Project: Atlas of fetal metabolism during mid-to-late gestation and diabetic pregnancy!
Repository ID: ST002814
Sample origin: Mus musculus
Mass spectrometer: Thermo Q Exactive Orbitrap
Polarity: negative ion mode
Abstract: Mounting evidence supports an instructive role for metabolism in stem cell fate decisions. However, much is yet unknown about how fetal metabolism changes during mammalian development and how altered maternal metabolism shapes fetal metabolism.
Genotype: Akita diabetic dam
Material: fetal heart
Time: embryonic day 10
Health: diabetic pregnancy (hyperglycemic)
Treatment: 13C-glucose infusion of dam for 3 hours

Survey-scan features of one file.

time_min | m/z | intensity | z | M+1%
1.40 | 885.5506 | 1.4e6 | 1 | 49
1.45 | 697.2921 | 1.7e7 | 1 | 34
1.45 | 653.3021 | 3.2e6 | 1 | 37
1.45 | 681.2972 | 1.8e6 | 1 | 33
1.45 | 337.3118 | 1.6e6 | 1 | 21
1.45 | 409.3119 | 9.8e5 | - | -
1.45 | 883.5351 | 9.7e5 | 1 | 63
1.45 | 971.5738 | 8.6e5 | - | -
1.45 | 313.0790 | 8.5e5 | - | -
1.45 | 564.3446 | 8.1e5 | - | -
1.45 | 527.2651 | 6.7e5 | - | -
1.45 | 678.2983 | 5.5e5 | - | -
1.45 | 565.3491 | 5.5e5 | - | -
1.45 | 816.5397 | 4.3e5 | - | -
1.45 | 857.5204 | 3.9e5 | - | -
1.45 | 637.3070 | 3.7e5 | - | -
1.45 | 870.5868 | 3.6e5 | - | -
1.49 | 485.2828 | 2.5e8 | 1 | 33
1.49 | 547.2833 | 6.3e7 | 1 | 34
1.49 | 325.1846 | 1.7e7 | 1 | 21
1.49 | 339.2001 | 1.1e7 | 1 | 23
1.49 | 483.2758 | 4.9e6 | 1 | 32
1.49 | 335.1869 | 3.1e6 | 1 | 22
1.49 | 283.2289 | 1.2e6 | - | -
1.49 | 842.5563 | 1.1e6 | 1 | 55
1.49 | 311.2957 | 1.1e6 | 1 | 33
1.49 | 485.5707 | 1.0e6 | - | -
1.49 | 469.2503 | 9.4e5 | - | -
1.49 | 485.0044 | 9.3e5 | - | -
1.49 | 303.2000 | 8.5e5 | - | -
1.49 | 866.5559 | 7.3e5 | 1 | 56
1.49 | 326.1479 | 7.3e5 | - | -
1.49 | 844.5699 | 7.2e5 | 1 | 50
1.49 | 353.2000 | 7.1e5 | - | -
1.49 | 792.5398 | 7.1e5 | 1 | 47
1.49 | 868.5709 | 6.4e5 | - | -
1.49 | 121.3215 | 5.8e5 | - | -
1.49 | 337.2060 | 5.6e5 | - | -
1.49 | 311.2594 | 4.9e5 | - | -
1.49 | 323.1695 | 4.5e5 | - | -
